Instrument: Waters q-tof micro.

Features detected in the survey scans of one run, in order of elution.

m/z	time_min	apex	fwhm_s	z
597.485	3.95	1.5e3	3	1
823.525	3.95	1.4e3	4	-
761.508	3.95	1.4e3	3	-
843.572	3.96	1.4e3	3	-
776.559	3.96	5.9e3	2	1
834.519	3.96	2.6e3	3	1
817.552	3.96	4.2e3	2	-
802.548	3.96	1.8e3	3	-
743.544	3.96	1.4e3	6	-
692.541	3.97	6.5e3	3	-
625.525	3.97	1.6e3	1	-
831.700	3.97	1.6e3	1	-
734.569	3.97	7.3e3	4	1
589.521	3.97	3.4e3	4	-
782.494	3.97	2.3e3	3	-
836.537	3.97	2.3e3	6	-
725.557	3.97	7.2e3	3	1
762.533	3.97	4.7e3	2	-
829.679	3.97	3.7e3	4	1
760.506	3.97	3.7e3	4	-
802.605	3.97	2.3e3	2	-
787.517	3.97	2.1e3	3	-
817.589	3.97	2.0e3	1	-
873.541	3.97	2.0e3	4	-
563.505	3.98	5.3e3	3	1
728.515	3.98	2.3e3	6	-
623.505	3.98	2.1e3	3	-
713.526	3.98	1.5e3	3	-
788.556	3.99	3.7e3	3	1
636.505	3.99	2.9e3	2	1
761.523	3.99	1.6e3	2	-
772.531	4.00	8.1e3	3	1
712.533	4.00	2.7e3	2	-
754.533	4.00	2.0e3	4	-
793.592	4.00	4.9e3	3	-
688.530	4.00	3.3e3	3	-
736.521	4.00	1.4e3	4	-
762.506	4.00	1.3e3	4	-
820.521	4.00	4.4e3	5	-
721.542	4.00	2.8e3	2	-
722.566	4.00	1.9e3	2	-
803.664	4.00	1.3e3	1	-
928.593	4.01	7.1e3	3	1
814.544	4.01	6.3e3	5	1
754.542	4.01	2.6e3	1	-
774.554	4.01	2.0e3	1	-
760.582	4.01	9.3e3	2	1
933.549	4.01	6.8e3	2	1
777.611	4.01	5.9e3	2	1
715.545	4.01	4.0e3	3	-
936.559	4.01	2.0e3	2	-
800.595	4.01	1.4e3	2	-
935.562	4.02	4.8e3	3	1
742.530	4.02	2.8e3	3	-
666.637	4.02	2.7e3	3	-
898.553	4.02	2.5e3	3	-
910.554	4.02	2.3e3	3	-
620.465	4.02	1.7e3	3	-
721.552	4.02	2.9e3	2	-
688.491	4.02	2.0e3	2	1
807.027	4.02	3.5e3	2	-
838.559	4.02	1.4e3	2	-
802.534	4.02	1.4e3	2	-
696.497	4.03	9.4e3	3	1
791.551	4.03	9.2e3	5	-
864.624	4.03	4.2e3	3	1
908.616	4.03	3.1e3	3	-
812.596	4.03	1.5e3	3	-
896.542	4.03	6.9e3	6	1
792.536	4.03	2.5e3	3	-
667.644	4.03	1.4e3	2	-
870.592	4.03	4.3e3	1	-
782.494	4.03	1.5e3	2	-
804.640	4.03	1.4e3	2	-
905.582	4.04	1.5e3	2	-
766.533	4.05	9.2e3	3	-
769.495	4.05	1.8e3	3	-
922.558	4.05	5.1e3	6	1
861.624	4.05	2.5e3	2	-
907.603	4.05	1.8e3	2	1
832.891	4.05	1.6e3	1	-
913.580	4.06	9.4e3	6	1
930.609	4.06	6.5e3	5	1
791.536	4.06	4.4e3	3	-
786.593	4.06	2.8e3	1	-
741.531	4.06	9.8e3	10	-
861.553	4.06	7.3e3	3	1
803.627	4.06	2.1e3	5	-
1181.760	4.06	1.9e3	2	1
676.520	4.06	1.9e3	2	-
788.587	4.06	1.6e3	1	-
714.515	4.06	9.9e3	4	-
792.547	4.06	7.2e3	2	-
878.579	4.06	3.0e3	2	1
772.519	4.06	2.1e3	2	-
898.541	4.06	1.7e3	1	-
834.512	4.06	1.5e3	4	-
339.288	4.06	1.4e3	3	-
767.559	4.07	9.9e3	4	-
786.529	4.07	2.9e3	1	-
